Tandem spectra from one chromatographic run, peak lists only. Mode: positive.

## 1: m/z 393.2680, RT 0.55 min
+, up to 5%:
356.0416	218.8988	256.8602	124.0057
++, 5 to 25%:
377.3245	268.1873	309.1552	269.1820	353.1775	312.1709	354.1869	231.8713	309.1448	321.1672	221.9689	252.0818	377.3628	313.1688	351.1647	312.8755	184.0239
++++, over 60%:
311.1659

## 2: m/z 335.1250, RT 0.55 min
++, 5 to 25%:
249.0083	236.0148	251.0782	275.9541	296.0195	276.9690	252.0275	255.8517	250.0198	261.9341	249.0305	210.8643	250.9829	256.8648	225.8755	295.1345	264.8862	185.0067	293.0047	204.0200
+++, 25 to 60%:
295.0156
++++, over 60%:
251.0235

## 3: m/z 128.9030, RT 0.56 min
++++, over 60%:
96.9647	113.9727	126.0153

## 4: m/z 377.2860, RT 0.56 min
+, up to 5%:
265.1964	297.1083	361.2813
++, 5 to 25%:
251.1789	333.1520	334.1582	295.0105	251.0310	338.1850	293.2313	331.1296	294.2336	252.0818	194.0755	213.1694	227.1796	183.1201	238.0684	250.1743
+++, 25 to 60%:
336.1718	337.1823
++++, over 60%:
335.1678

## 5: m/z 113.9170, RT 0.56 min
++++, over 60%:
59.0726	57.9356

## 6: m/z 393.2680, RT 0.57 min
+, up to 5%:
265.1983	312.1831	268.1841	163.1436	72.9374	311.3033	351.1857	327.1601	307.1363
++, 5 to 25%:
309.1581	312.1654	377.3301	313.1618	267.1786	261.2697	254.0937	309.1439	269.1817	282.8465	107.0842	351.1532
++++, over 60%:
311.1667

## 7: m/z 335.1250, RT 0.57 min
++, 5 to 25%:
249.0252	234.8731	328.0304	277.9568	332.1418	297.1141	253.0851	255.8780	275.9573	256.8696	217.8593	136.9938	254.8704	229.0569	252.0218	217.0485	169.8650	234.9380	295.1045	154.8654
+++, 25 to 60%:
295.0153
++++, over 60%:
251.0206

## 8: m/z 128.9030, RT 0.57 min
+++, 25 to 60%:
72.9336
++++, over 60%:
88.0035	113.9692

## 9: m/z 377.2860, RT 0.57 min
+, up to 5%:
338.1888	338.1624	155.0886	252.1740	267.0195	276.0835	293.2285	195.1129	223.0384
++, 5 to 25%:
251.1771	333.1500	334.1475
+++, 25 to 60%:
337.1815	336.1712
++++, over 60%:
335.1671

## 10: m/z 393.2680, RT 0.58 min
+, up to 5%:
337.2860	279.9278	313.1569	337.1865	163.9626	335.1768	376.3243	309.1249
++, 5 to 25%:
312.1752	378.3277	377.3271	268.1839	312.1584	281.1218	353.1870	159.0794	200.9860	269.1863	227.1478	265.1990
+++, 25 to 60%:
309.1504
++++, over 60%:
311.1669

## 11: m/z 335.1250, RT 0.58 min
++, 5 to 25%:
275.9576	276.9654	212.8255	253.9553	293.1159	294.9794	250.9867	295.9954	177.0506	293.0808	277.9738	295.1345	236.8497	249.0099	297.1187	209.8716	238.0677	207.1283	250.0196	249.1742
++++, over 60%:
251.0253	295.0136

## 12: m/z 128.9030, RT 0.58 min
+++, 25 to 60%:
112.0417
++++, over 60%:
113.9640

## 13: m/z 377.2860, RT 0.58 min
+, up to 5%:
297.2607	338.1944	206.0297	226.1693	293.2297	159.1159	338.1748	253.1942
++, 5 to 25%:
251.1828	265.1969	194.0789	251.0230	333.1569	333.1408	195.1122	291.8421	157.1034	334.1471	297.1528
+++, 25 to 60%:
337.1812	336.1701
++++, over 60%:
335.1648

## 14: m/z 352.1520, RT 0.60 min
++, 5 to 25%:
239.8978	263.8853	294.8889	295.9950
+++, 25 to 60%:
296.8834	311.1266	294.8743	278.8220	295.8312	254.8628	267.0034	280.0037	294.8301	137.9641	141.9707	310.1508	269.8042	208.0353	208.9603	271.1115	201.8645
++++, over 60%:
194.0796

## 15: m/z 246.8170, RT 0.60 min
+++, 25 to 60%:
190.9308	188.9126	206.9151	228.9353	210.9947	232.0760	208.1610	177.1243	149.9090	192.9785	229.1048	158.9247	192.9903	175.0887	221.0553	208.1046	196.9568	194.9539	148.1168	110.9382	186.9128
++++, over 60%:
188.9023

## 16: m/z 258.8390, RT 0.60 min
++, 5 to 25%:
221.1751	222.0088	194.9398	178.9093	174.9746	217.9906	179.0128	170.9904	199.0106	135.0972	176.9402	132.9437	217.9480	216.9024	109.1049	133.0036
+++, 25 to 60%:
176.9267	217.9587	257.2667	219.9494	220.1493
++++, over 60%:
173.9706

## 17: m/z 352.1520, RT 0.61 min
++, 5 to 25%:
311.1320	195.0826	252.8169	167.0908	267.1021	308.1312	274.9047	319.1438	198.0292	239.0784	287.0936	291.7971	192.0231	267.9918	254.8627	309.9886	162.8820
+++, 25 to 60%:
279.1020	314.0782	156.9934	155.9928
++++, over 60%:
194.0813

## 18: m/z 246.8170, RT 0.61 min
+++, 25 to 60%:
199.8744	229.1992	205.0170	245.2277	116.9661	176.9639	122.1013	172.9507	105.0720	123.0935	186.0885	239.9022	93.0711
++++, over 60%:
137.9645	210.9951	206.9207	192.9860	149.1189	209.0084	208.9740	208.0100	188.9062

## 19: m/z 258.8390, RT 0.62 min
++, 5 to 25%:
173.9997	218.1446	180.9658	246.9186	200.9288	200.9502	143.9550	243.0777	163.9838	192.9142	219.1026	166.0866	220.0484	106.0566	171.1201	111.0248
+++, 25 to 60%:
217.9617	176.9331	225.8677	194.9346	187.1142
++++, over 60%:
173.9681

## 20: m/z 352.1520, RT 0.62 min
++, 5 to 25%:
291.0247	267.0793	200.9830	290.1017	311.1135	313.1122	291.1824	109.1020	313.0626	271.9493	269.1306	311.1820	266.9903	170.0016	103.0785	220.0625
+++, 25 to 60%:
242.8350	254.8753	312.1472	184.0172
++++, over 60%:
194.0798	67.0566

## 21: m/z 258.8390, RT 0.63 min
++, 5 to 25%:
137.9658	220.1476	157.8965	176.9184	176.0014	198.9912	143.9584	224.9574	256.0713	170.9908	216.9349	150.9637	177.9296	220.0479	178.9500
+++, 25 to 60%:
217.9595	133.0046	140.0063	225.8618	210.9418
++++, over 60%:
173.9651	176.9303

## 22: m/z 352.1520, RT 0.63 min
++, 5 to 25%:
254.8635	238.0618	87.0455	221.9357	294.1321	270.8252	338.2723	314.0401	253.0176	208.8646
+++, 25 to 60%:
268.0927	310.1555	250.8333	335.1553	225.0484	314.1147	310.1409	319.1927	311.1250	127.9884
++++, over 60%:
194.0769	141.9686

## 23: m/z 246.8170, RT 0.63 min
+++, 25 to 60%:
177.1183	120.9668	137.9579	189.0804	184.9866	204.9238	230.1011	190.9390	133.9784	136.9945	186.2025	238.8901	208.0033	204.0054	212.9844
++++, over 60%:
188.9091	206.9146	210.9906	192.9812	186.9099	229.0033	218.9345

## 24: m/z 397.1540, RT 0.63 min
+++, 25 to 60%:
105.0856	230.8737	311.1620	71.9173	333.0039	284.9328	172.9937	288.1072	270.0238	141.1270	94.8563	349.8857	192.1555	155.0980	357.2061
++++, over 60%:
378.3275	301.0420	309.1548	315.1117	154.0071	389.9587	182.1471

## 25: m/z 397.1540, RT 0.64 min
+++, 25 to 60%:
351.1679	305.0501	142.0045	289.7916	194.0826	285.1658	310.1561	351.8875	357.0746	382.9724	355.1401	309.1663	356.1838	309.1413	173.0424	283.1884	256.8545	311.1321
++++, over 60%:
378.3244	140.9924	228.9813	297.9746

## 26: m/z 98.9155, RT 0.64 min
++, 5 to 25%:
57.8099
+++, 25 to 60%:
56.8625	51.3675	52.3723	83.2541	87.0092	66.1671	55.0772
++++, over 60%:
53.4204

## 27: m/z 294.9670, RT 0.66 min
+++, 25 to 60%:
226.8827	228.8725	129.8792	255.0569	217.0272	201.8466	252.9065	209.0976	216.1510	255.0410	249.0361	254.8632	210.1472	195.1160	170.9244	114.9501	256.2574	99.0674	270.0396	182.9134
++++, over 60%:
281.0528	255.0725

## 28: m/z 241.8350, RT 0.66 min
+++, 25 to 60%:
158.0308	201.1109	175.1569	203.9980	171.9932	125.0980	201.0902	203.1645	216.0740	156.0114	165.0960	185.9127	184.8666	135.1250	225.0815	183.0159	172.8999
++++, over 60%:
168.0311	183.9334	162.0130	197.9503	201.0570

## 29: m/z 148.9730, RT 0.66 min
+, up to 5%:
97.0637	71.0983	111.9721
++, 5 to 25%:
93.0722	86.0228	70.9468	89.9402	91.0530	136.0855	121.0726	112.9544	122.0383	113.0225	130.9648	133.1076	92.0886	109.9579
+++, 25 to 60%:
93.0363	93.9626
++++, over 60%:
121.0296	130.0107

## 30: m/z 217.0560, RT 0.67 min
++, 5 to 25%:
119.0923	163.0726	177.1549	177.9795	184.9354	142.0140	144.1907	141.0118	156.9252	176.0636	95.0839	128.9547	158.9145	186.0303	155.0726	195.9495
+++, 25 to 60%:
133.9281	177.0882	179.0877	142.9083	183.9333
++++, over 60%:
201.0454

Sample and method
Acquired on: Xevo TQ MS
Study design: Pure cultures of the hyperparasitic fungus Lecanicillium psalliotae were grown on different solid substrates (oats, brown rice, white rice, coffee) to compare their metabolite profiles. Runs include blanks and a pooled QC.
Run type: blank
Data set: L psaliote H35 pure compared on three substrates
